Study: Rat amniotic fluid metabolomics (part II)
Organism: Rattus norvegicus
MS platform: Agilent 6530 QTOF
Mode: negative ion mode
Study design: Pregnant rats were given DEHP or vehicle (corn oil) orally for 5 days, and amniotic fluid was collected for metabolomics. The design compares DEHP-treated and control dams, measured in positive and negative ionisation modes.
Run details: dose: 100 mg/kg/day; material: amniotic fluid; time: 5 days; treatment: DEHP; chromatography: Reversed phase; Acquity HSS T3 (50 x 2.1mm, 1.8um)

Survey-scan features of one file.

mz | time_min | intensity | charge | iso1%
333.024 | 4.75 | 1.2e3 | - | -
394.989 | 4.76 | 1.2e3 | - | -
246.038 | 4.77 | 9.4e2 | - | -
248.978 | 4.79 | 2.1e3 | - | -
207.050 | 4.80 | 9.6e2 | - | -
179.054 | 4.82 | 1.3e3 | - | -
316.968 | 4.83 | 1.1e3 | - | -
130.961 | 4.83 | 9.1e2 | - | -
248.970 | 4.87 | 1.3e3 | - | -
188.034 | 4.89 | 1.5e3 | - | -
121.029 | 4.92 | 1.0e3 | - | -
207.049 | 4.94 | 9.1e2 | - | -
207.931 | 4.95 | 1.2e3 | - | -
300.106 | 4.99 | 1.2e3 | - | -
303.108 | 5.00 | 9.7e2 | - | -
215.032 | 5.02 | 1.3e3 | - | -
248.963 | 5.03 | 1.7e3 | - | -
146.981 | 5.03 | 1.1e3 | - | -
378.918 | 5.03 | 9.2e2 | - | -
315.096 | 5.05 | 2.6e3 | - | -
130.087 | 5.06 | 1.6e3 | - | -
230.103 | 5.07 | 2.9e3 | - | -
152.979 | 5.08 | 9.2e2 | - | -
191.024 | 5.12 | 9.6e2 | - | -
304.914 | 5.16 | 1.5e3 | - | -
197.031 | 5.16 | 1.0e3 | - | -
983.992 | 5.22 | 2.4e3 | - | -
179.056 | 5.22 | 9.4e2 | - | -
259.109 | 5.22 | 1.2e3 | - | -
261.102 | 5.23 | 3.6e3 | 1 | 20
197.000 | 5.26 | 3.0e3 | - | -
160.842 | 5.27 | 9.3e2 | - | -
222.014 | 5.28 | 1.1e3 | - | -
273.013 | 5.29 | 3.0e3 | 1 | 15
249.050 | 5.29 | 2.3e3 | - | -
256.966 | 5.29 | 1.9e3 | - | -
207.050 | 5.29 | 1.2e3 | - | -
334.983 | 5.30 | 2.5e3 | - | -
359.034 | 5.30 | 1.9e3 | - | -
427.021 | 5.30 | 9.6e2 | - | -
196.996 | 5.32 | 3.8e3 | - | -
161.046 | 5.35 | 1.3e3 | - | -
347.111 | 5.35 | 9.3e2 | - | -
304.914 | 5.42 | 1.4e3 | - | -
235.925 | 5.43 | 9.8e2 | - | -
199.058 | 5.47 | 1.7e3 | - | -
363.143 | 5.51 | 9.2e2 | - | -
448.947 | 5.52 | 1.5e3 | - | -
130.963 | 5.52 | 1.1e3 | - | -
280.966 | 5.53 | 1.9e3 | - | -
270.938 | 5.53 | 1.1e3 | - | -
216.937 | 5.61 | 1.6e3 | - | -
333.024 | 5.61 | 9.9e2 | - | -
192.066 | 5.62 | 2.6e3 | 1 | 21
378.917 | 5.63 | 9.2e2 | - | -
151.039 | 5.64 | 1.4e3 | - | -
479.115 | 5.64 | 1.3e3 | - | -
146.981 | 5.64 | 1.1e3 | - | -
232.916 | 5.68 | 1.7e3 | - | -
300.901 | 5.68 | 1.0e3 | - | -
197.023 | 5.71 | 1.1e3 | - | -
159.065 | 5.71 | 1.1e3 | - | -
363.108 | 5.73 | 1.1e3 | - | -
188.092 | 5.77 | 2.9e3 | - | -
332.125 | 5.78 | 1.8e3 | - | -
248.962 | 5.85 | 1.9e3 | - | -
175.959 | 5.89 | 1.0e3 | - | -
197.024 | 5.91 | 9.7e2 | - | -
336.071 | 5.93 | 1.2e3 | - | -
256.954 | 5.98 | 9.3e2 | - | -
130.963 | 6.00 | 1.2e3 | - | -
189.112 | 6.08 | 1.1e3 | - | -
191.023 | 6.11 | 1.7e3 | - | -
207.931 | 6.11 | 1.2e3 | - | -
261.031 | 6.11 | 1.0e3 | - | -
267.047 | 6.13 | 9.2e2 | - | -
199.058 | 6.14 | 4.8e3 | - | -
215.033 | 6.14 | 1.0e3 | - | -
189.029 | 6.15 | 2.5e3 | - | -
207.933 | 6.17 | 1.1e3 | - | -
197.024 | 6.18 | 1.2e3 | - | -
300.903 | 6.18 | 9.7e2 | - | -
244.084 | 6.25 | 1.0e3 | - | -
378.918 | 6.27 | 1.0e3 | - | -
232.915 | 6.28 | 1.7e3 | - | -
158.082 | 6.31 | 2.2e3 | - | -
261.030 | 6.33 | 1.1e3 | - | -
199.058 | 6.35 | 3.7e3 | - | -
429.117 | 6.36 | 1.9e3 | 1 | 26
189.029 | 6.36 | 1.8e3 | - | -
191.023 | 6.37 | 1.6e3 | - | -
397.106 | 6.38 | 1.7e3 | 1 | 31
982.991 | 6.41 | 1.8e3 | 1 | 25
178.975 | 6.43 | 1.7e3 | - | -
249.088 | 6.45 | 5.0e3 | 1 | 18
146.981 | 6.45 | 9.4e2 | - | -
378.916 | 6.48 | 9.1e2 | - | -
317.076 | 6.48 | 1.4e3 | - | -
256.955 | 6.49 | 9.3e2 | - | -
304.911 | 6.53 | 1.3e3 | - | -
